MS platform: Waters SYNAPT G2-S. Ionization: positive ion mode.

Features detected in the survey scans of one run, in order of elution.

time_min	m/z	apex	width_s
17.12	556.439	1.3e3	199
17.12	297.217	1.1e3	102
17.12	227.203	8.4e2	34
17.12	407.336	8.3e2	202
17.12	195.113	6.1e2	61
17.12	792.702	5.6e2	61
17.18	195.156	1.2e3	124
17.18	237.230	9.7e2	75
17.18	794.728	7.3e2	75
17.18	696.433	6.8e2	70
17.18	728.587	5.9e2	53
17.18	179.118	5.6e2	83
17.18	793.691	5.2e2	37
17.18	604.531	5.1e2	51
17.18	399.357	4.7e2	29
17.26	227.183	1.4e3	211
17.26	489.054	1.3e3	144
17.26	665.453	1.1e3	95
17.26	652.408	9.3e2	78
17.26	764.206	9.3e2	42
17.26	158.154	8.1e2	263
17.26	759.556	5.9e2	46
17.32	133.086	1.9e3	280
17.32	779.156	1.3e3	24
17.32	843.690	1.2e3	34
17.32	564.356	1.2e3	131
17.32	228.102	1.1e3	148
17.32	313.321	8.8e2	243
17.32	374.342	7.8e2	58
17.32	483.365	7.8e2	42
17.32	765.540	7.6e2	107
17.32	391.340	6.7e2	91
17.32	570.459	5.7e2	66
17.38	845.708	1.4e3	32
17.38	614.171	1.4e3	25
17.38	539.168	1.2e3	29
17.38	283.263	1.1e3	95
17.38	551.327	8.0e2	112
17.38	311.266	7.3e2	32
17.38	614.488	6.7e2	25
17.38	220.169	5.4e2	25
17.38	413.266	5.3e2	25
17.38	794.708	5.3e2	46
17.38	411.368	4.6e2	29
17.46	837.232	3.4e3	70
17.46	822.754	1.5e3	54
17.46	341.352	1.2e3	83
17.46	251.046	9.8e2	187
17.46	234.186	9.6e2	83
17.46	705.138	9.1e2	49
17.46	775.602	6.4e2	29
17.52	688.198	6.8e3	231
17.52	308.185	4.0e3	256
17.52	750.521	1.7e3	160
17.52	539.162	1.6e3	189
17.52	723.521	1.4e3	34
17.52	204.155	9.7e2	34
17.52	841.673	8.5e2	58
17.52	364.317	6.0e2	44
17.60	170.137	1.4e3	161
17.60	615.179	8.5e2	248
17.60	788.606	8.1e2	78
17.60	614.481	7.4e2	199
17.60	836.589	7.2e2	29
17.60	457.269	6.1e2	53
17.60	268.000	5.5e2	32
17.60	678.476	4.5e2	36
17.66	519.137	1.6e3	231
17.66	227.200	1.1e3	194
17.66	600.467	1.1e3	49
17.66	810.741	9.4e2	70
17.66	166.159	9.1e2	285
17.66	732.542	8.6e2	78
17.66	835.756	7.4e2	51
17.66	175.133	7.3e2	178
17.66	325.329	6.1e2	78
17.66	774.593	5.9e2	37
17.66	133.102	4.7e2	58
17.74	476.305	1.2e3	87
17.74	428.372	7.1e2	173
17.74	236.201	6.8e2	165
17.80	689.198	2.6e3	136
17.80	125.071	1.7e3	256
17.80	817.669	1.6e3	29
17.80	693.174	1.0e3	119
17.80	441.321	1.0e3	87
17.80	427.390	8.5e2	144
17.80	540.445	8.2e2	90
17.80	706.124	8.2e2	61
17.80	759.566	8.1e2	66
17.80	468.388	8.0e2	187
17.80	808.725	8.0e2	82
17.80	796.723	7.9e2	25
17.80	540.160	6.5e2	49
17.80	563.506	5.7e2	36
17.80	163.076	4.4e2	32
17.86	640.585	1.0e3	156
17.86	634.450	8.0e2	108
17.86	813.640	7.9e2	61
17.86	546.396	7.4e2	29
